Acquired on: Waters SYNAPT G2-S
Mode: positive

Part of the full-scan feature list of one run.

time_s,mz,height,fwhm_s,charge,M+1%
163,179.070,6.9e2,16,-,-
163,156.065,5.0e2,14,-,-
163,261.122,4.8e2,22,-,-
164,162.055,2.1e3,11,1,18
164,192.101,1.9e3,15,1,24
164,185.071,1.7e3,12,-,-
164,251.138,1.4e3,20,1,17
164,148.112,9.9e2,19,-,-
164,611.183,7.7e2,18,-,-
164,309.144,7.4e2,9,-,-
164,127.123,6.5e2,7,-,-
164,238.146,6.4e2,13,-,-
164,146.096,5.8e2,15,-,-
164,158.096,5.3e2,23,-,-
164,108.044,5.3e2,22,-,-
164,116.050,4.7e2,12,-,-
165,237.123,2.2e3,17,1,16
165,127.087,5.8e2,22,-,-
165,145.028,4.9e2,27,-,-
166,177.102,1.7e3,13,-,-
166,255.133,9.5e2,14,-,-
166,197.007,6.7e2,31,-,-
166,147.058,5.6e2,6,-,-
168,170.092,2.0e3,16,-,-
168,177.054,1.2e3,14,-,-
168,209.116,1.2e3,5,-,-
168,206.045,7.3e2,23,-,-
168,227.127,6.4e2,4,-,-
168,181.122,5.8e2,10,-,-
168,326.037,5.3e2,6,-,-
168,167.106,4.8e2,15,-,-
169,150.077,1.2e3,12,-,-
169,126.055,1.0e3,19,-,-
169,200.127,8.6e2,12,-,-
169,487.061,7.7e2,6,-,-
169,191.105,7.7e2,7,-,-
169,156.087,5.8e2,11,-,-
169,359.121,5.1e2,6,-,-
170,177.127,8.9e2,11,-,-
170,175.071,7.6e2,11,-,-
170,107.085,6.4e2,16,-,-
170,232.117,5.4e2,15,-,-
171,164.082,7.0e2,7,-,-
171,307.121,6.4e2,5,-,-
172,252.159,2.3e3,9,-,-
172,184.096,9.4e2,10,-,-
172,178.053,5.9e2,10,-,-
172,135.116,5.8e2,13,-,-
172,132.102,4.8e2,7,-,-
173,126.066,2.4e3,9,-,-
173,109.064,1.4e3,8,-,-
173,132.138,6.5e2,8,-,-
173,359.125,6.4e2,4,-,-
173,197.092,5.9e2,7,-,-
174,448.094,1.2e3,19,-,-
175,503.048,9.0e2,17,-,-
177,208.096,1.3e3,6,-,-
177,500.052,6.7e2,22,-,-
178,603.064,6.5e2,18,-,-
178,820.399,4.9e2,18,-,-
180,233.091,2.1e3,9,-,-
180,158.059,6.5e2,6,-,-
180,792.567,4.6e2,20,-,-
181,116.107,1.6e3,10,-,-
181,139.058,7.6e2,6,-,-
181,717.056,5.2e2,15,-,-
182,495.061,8.7e2,17,-,-
182,339.047,6.3e2,22,-,-
182,165.102,5.3e2,7,-,-
182,311.548,5.3e2,16,-,-
183,607.057,2.0e3,21,-,-
183,472.553,1.0e3,22,-,-
183,470.555,7.2e2,20,-,-
183,186.112,6.0e2,7,-,-
183,443.055,5.3e2,12,-,-
184,150.077,1.3e3,12,-,-
184,216.122,1.0e3,10,-,-
184,198.112,7.1e2,5,-,-
184,474.549,6.6e2,15,-,-
184,140.107,5.2e2,6,-,-
184,312.545,4.8e2,15,-,-
184,823.069,4.6e2,17,-,-
185,713.062,1.6e3,21,1,61
185,342.043,1.2e3,23,-,-
185,179.039,9.5e2,25,-,-
185,550.060,7.4e2,20,-,-
185,716.058,6.6e2,21,-,-
185,660.060,5.1e2,18,-,-
185,823.060,4.6e2,21,-,-
186,336.051,1.8e3,22,-,-
186,391.051,1.7e3,19,-,-
186,606.058,1.6e3,20,-,-
186,552.057,1.3e3,21,-,-
186,554.054,1.1e3,21,-,-
187,126.022,1.3e3,51,-,-
187,711.066,1.1e3,19,-,-
187,395.045,1.0e3,20,-,-
187,686.202,9.9e2,5,-,-
187,555.053,6.5e2,13,-,-
187,556.051,5.9e2,21,-,-
187,398.252,5.5e2,8,-,-
187,610.050,5.0e2,17,-,-
188,497.057,2.6e3,22,1,26
188,501.052,2.6e3,19,-,-
188,445.052,1.3e3,21,-,-
188,553.055,1.2e3,19,-,-
188,715.061,1.2e3,16,-,-
188,450.046,1.0e3,23,-,-
188,471.553,9.4e2,21,-,-
188,389.054,8.6e2,16,-,-
188,604.061,8.4e2,20,-,-
189,340.046,2.6e3,26,-,-
189,605.060,1.8e3,23,-,-
189,712.062,9.7e2,21,-,-
189,819.071,8.5e2,21,1,26
189,817.072,6.5e2,17,-,-
189,525.556,5.1e2,11,-,-
190,393.049,1.8e3,20,-,-
190,503.050,1.1e3,12,-,-
190,177.043,9.5e2,17,-,-
190,473.550,9.2e2,21,-,-
190,551.058,7.5e2,22,-,-
190,287.043,6.2e2,21,-,-
190,419.550,5.8e2,18,-,-
190,418.552,5.8e2,17,-,-
190,196.097,5.1e2,7,-,-
191,442.057,1.2e3,19,-,-
191,608.055,1.0e3,15,-,-
191,609.054,9.7e2,21,-,-
191,285.046,8.3e2,21,-,-
191,417.554,5.4e2,7,-,-
191,793.570,5.2e2,5,-,-
191,283.049,5.0e2,18,-,-
191,709.068,4.6e2,16,-,-
193,218.100,4.9e2,6,-,-
194,245.112,2.5e3,13,1,15
194,176.164,8.9e2,12,-,-
194,182.047,8.0e2,7,-,-
194,205.096,7.2e2,8,-,-
194,164.070,5.3e2,7,-,-
196,179.070,1.5e3,6,-,-
196,239.138,1.4e3,6,-,-
196,170.081,1.2e3,24,-,-
196,226.143,8.8e2,6,-,-
196,217.095,7.7e2,6,-,-
196,164.037,7.6e2,5,-,-
196,416.262,6.9e2,23,-,-
196,182.081,6.6e2,24,-,-
196,191.082,6.3e2,6,-,-
196,254.138,5.9e2,9,-,-
196,254.101,5.7e2,8,-,-
196,114.054,5.7e2,7,-,-
196,168.065,5.4e2,5,-,-
196,294.180,5.1e2,20,-,-
197,255.133,2.3e3,5,-,-
197,283.110,1.1e3,14,-,-
197,150.091,1.0e3,9,-,-
197,197.128,6.6e2,15,-,-
197,350.122,5.8e2,9,-,-
197,194.081,5.5e2,23,-,-
197,231.112,5.1e2,12,-,-
197,221.128,5.0e2,20,-,-
197,160.041,5.0e2,8,-,-
197,220.096,4.6e2,5,-,-
198,177.054,1.4e3,8,-,-
198,172.096,1.1e3,9,-,-
198,174.090,9.8e2,12,-,-
198,188.127,5.9e2,10,-,-
198,121.101,5.6e2,24,-,-
198,153.055,4.9e2,19,-,-
199,299.159,2.5e3,6,-,-
199,187.122,2.4e3,8,-,-
199,145.028,7.1e2,8,-,-
199,160.076,6.5e2,9,-,-
199,173.131,5.7e2,25,-,-
199,194.116,5.1e2,9,-,-
200,175.148,1.4e3,15,-,-
200,135.080,9.5e2,28,-,-
200,208.098,7.3e2,20,-,-
200,409.181,6.5e2,6,-,-
200,487.504,4.9e2,34,-,-
200,425.153,4.8e2,9,-,-
201,133.101,1.0e3,15,-,-
201,268.299,8.1e2,32,-,-
201,459.473,8.0e2,28,-,-
201,233.156,7.5e2,16,-,-
201,161.107,7.4e2,7,-,-
201,290.153,6.6e2,10,-,-
201,259.095,6.5e2,14,-,-
201,301.116,6.2e2,8,-,-
201,550.626,6.2e2,28,-,-
201,174.102,5.9e2,11,-,-
201,218.091,5.3e2,6,-,-
202,191.117,2.6e3,9,1,17
202,134.096,2.3e3,11,-,-
202,274.107,1.8e3,5,1,22
202,206.044,1.5e3,6,-,-
202,146.096,1.2e3,7,-,-
202,320.128,1.2e3,9,-,-
202,261.123,1.1e3,7,-,-
202,265.153,9.8e2,17,-,-
202,163.122,9.2e2,8,-,-
202,176.107,7.3e2,10,-,-
202,199.108,6.2e2,9,-,-
202,174.148,6.1e2,15,-,-
202,310.176,6.0e2,13,-,-
202,122.060,5.8e2,12,-,-
202,211.144,5.4e2,19,-,-
202,187.108,5.1e2,17,-,-
202,173.080,5.1e2,20,-,-
202,201.124,4.7e2,13,-,-
202,173.107,4.6e2,11,-,-
203,514.532,1.9e3,42,-,-
203,146.117,1.8e3,18,-,-
203,233.127,1.4e3,6,-,-
203,158.096,1.4e3,9,-,-
203,324.154,1.3e3,6,-,-
203,177.163,1.1e3,21,1,22
203,162.091,8.7e2,15,-,-
203,126.091,8.7e2,18,-,-
203,292.128,5.9e2,6,-,-
203,267.137,5.8e2,15,-,-
203,241.119,5.7e2,17,-,-
203,148.076,5.4e2,17,-,-
203,184.028,5.4e2,6,-,-
203,297.087,5.3e2,14,-,-
203,388.392,5.2e2,24,-,-
203,193.133,5.0e2,11,-,-
203,193.158,4.6e2,11,-,-
204,181.097,1.7e3,6,-,-
204,247.074,1.5e3,17,-,-
204,433.111,1.4e3,23,-,-
204,246.169,1.3e3,14,-,-
204,368.168,1.3e3,8,-,-
204,423.161,6.5e2,13,-,-
204,128.049,6.1e2,8,-,-
204,411.196,5.3e2,13,-,-
204,219.137,5.2e2,29,-,-
204,243.133,4.8e2,12,-,-
204,329.149,4.7e2,6,-,-
204,761.221,4.7e2,9,-,-
204,322.103,4.6e2,9,-,-
205,372.237,2.5e3,18,1,21
205,266.138,2.0e3,19,-,-
205,269.080,1.7e3,7,-,-
205,445.111,1.5e3,7,1,31
205,195.112,1.4e3,19,-,-
205,126.055,1.3e3,20,-,-
205,285.121,1.1e3,15,-,-
205,310.164,1.1e3,21,-,-
205,290.149,1.1e3,11,-,-
205,177.102,1.1e3,19,-,-
205,209.128,1.0e3,15,-,-
205,240.122,9.2e2,15,-,-
205,198.112,8.8e2,9,-,-
205,267.119,8.7e2,7,-,-
205,224.089,8.3e2,8,-,-
205,184.042,8.3e2,10,-,-
205,297.166,7.9e2,7,-,-
205,302.196,7.4e2,10,-,-
205,202.107,7.1e2,11,-,-
205,153.040,7.0e2,15,-,-
205,152.107,6.8e2,8,-,-
205,296.159,6.5e2,10,-,-
205,424.197,6.3e2,10,-,-
205,191.106,5.4e2,27,-,-
205,138.050,5.3e2,16,-,-
205,227.139,4.9e2,21,-,-
205,343.150,4.7e2,5,-,-
206,331.131,1.2e3,6,-,-
206,200.128,1.1e3,9,-,-
206,225.159,1.0e3,16,-,-
206,210.112,9.4e2,16,-,-
206,258.083,9.2e2,14,-,-
206,362.368,8.6e2,33,-,-
206,238.106,8.5e2,9,-,-
206,154.072,8.4e2,19,-,-
206,135.030,7.2e2,16,-,-
206,212.091,6.5e2,18,-,-
206,268.115,6.2e2,10,-,-
206,178.086,5.9e2,13,-,-
206,463.253,5.9e2,4,-,-
206,246.132,5.7e2,21,-,-
206,125.096,5.5e2,14,-,-
206,221.153,5.0e2,7,-,-
206,282.179,4.9e2,19,-,-
206,279.094,4.8e2,16,-,-
206,165.127,4.7e2,21,-,-
207,285.144,1.3e3,9,-,-
207,136.076,1.0e3,20,-,-
207,154.086,1.0e3,22,-,-
207,284.330,8.8e2,29,-,-
207,224.127,7.8e2,21,-,-
207,166.072,7.2e2,16,-,-
207,168.102,6.6e2,14,-,-
207,149.096,6.5e2,22,-,-
207,150.055,6.4e2,10,-,-
207,256.154,5.9e2,16,-,-
207,296.195,5.8e2,17,-,-
207,245.151,5.5e2,11,-,-
207,303.136,5.3e2,10,-,-
207,263.084,5.3e2,11,-,-
207,319.176,4.8e2,9,-,-
207,147.119,4.6e2,9,-,-
208,158.027,2.2e3,8,1,14
208,182.067,2.0e3,20,-,-
208,833.237,1.5e3,29,-,-
208,194.103,1.4e3,21,-,-
208,834.236,1.3e3,28,1,56
208,486.501,1.2e3,33,-,-
208,193.098,1.1e3,18,-,-
208,761.215,1.0e3,17,-,-
208,258.115,9.5e2,4,-,-
208,319.135,8.8e2,13,-,-
208,253.154,6.5e2,6,-,-
208,259.074,5.7e2,22,-,-
208,250.143,5.5e2,21,-,-
208,235.144,5.4e2,13,-,-
208,363.162,5.3e2,22,-,-
208,343.146,5.1e2,13,-,-
209,759.218,1.9e3,22,-,-
209,124.024,1.1e3,49,-,-
209,154.122,1.1e3,16,-,-
209,182.117,1.1e3,16,-,-
209,225.123,7.1e2,24,-,-
209,283.165,6.7e2,13,-,-
209,167.081,6.6e2,26,-,-
209,220.062,6.3e2,16,-,-
209,184.096,6.1e2,13,-,-
209,281.148,5.2e2,26,-,-
209,313.121,4.8e2,15,-,-
209,197.117,4.6e2,12,-,-
210,457.087,2.7e3,7,1,20
210,123.044,2.6e3,8,-,-
210,419.132,2.3e3,6,1,18
210,308.103,2.1e3,7,-,-
210,107.049,1.9e3,11,-,-
210,832.237,1.7e3,26,-,-
210,441.114,1.7e3,6,-,-
210,310.211,1.4e3,9,-,-
210,309.109,1.2e3,7,-,-
210,267.101,9.5e2,7,-,-
210,196.096,9.0e2,25,-,-
210,189.053,6.7e2,13,-,-
210,143.030,5.7e2,36,-,-
212,503.115,2.5e3,22,1,30
212,493.279,2.2e3,20,1,32
212,760.217,1.6e3,24,-,-
212,686.197,1.4e3,22,1,39
212,133.064,1.4e3,9,-,-
212,216.123,1.0e3,8,-,-
212,487.061,9.6e2,7,-,-
212,365.101,7.6e2,7,-,-
212,130.050,7.0e2,25,-,-
212,339.121,6.1e2,6,-,-
212,557.067,4.9e2,6,-,-
212,285.111,4.8e2,6,-,-
213,237.148,2.2e3,7,1,19
213,191.142,7.1e2,20,-,-
213,471.085,5.9e2,7,-,-
213,252.133,5.1e2,23,-,-
213,179.033,4.9e2,7,-,-
214,147.044,1.5e3,14,-,-
214,119.048,5.9e2,8,-,-
214,259.165,5.7e2,16,-,-
214,297.142,5.4e2,12,-,-
214,256.067,4.8e2,12,-,-
215,213.087,9.4e2,17,-,-
215,515.536,9.2e2,35,-,-
215,269.149,8.6e2,18,-,-
215,234.133,6.2e2,10,-,-
215,275.090,6.2e2,19,-,-
215,553.291,6.1e2,11,-,-
216,229.154,1.3e3,32,-,-
216,266.149,8.5e2,28,-,-
216,223.168,7.6e2,9,-,-
216,205.083,6.1e2,11,-,-
216,315.050,4.7e2,10,-,-
217,334.337,1.2e3,33,-,-
217,121.064,7.5e2,28,-,-
217,292.165,6.6e2,3,-,-
217,283.108,5.5e2,13,-,-
217,181.051,4.8e2,29,-,-
218,235.066,8.1e2,17,-,-
218,477.101,6.7e2,8,-,-
218,301.071,6.5e2,15,-,-
218,223.133,5.5e2,13,-,-
218,158.431,5.2e2,9,-,-
219,190.050,1.0e3,8,-,-
219,199.063,7.8e2,19,-,-
219,301.069,6.6e2,10,-,-
219,160.097,6.1e2,18,-,-
219,834.245,5.2e2,14,-,-
219,305.160,4.8e2,18,-,-
220,469.071,6.1e2,6,-,-
220,240.107,6.0e2,8,-,-
221,165.066,2.3e3,16,-,-
221,485.048,5.6e2,7,-,-
221,166.105,5.1e2,15,-,-
221,268.117,4.7e2,29,-,-
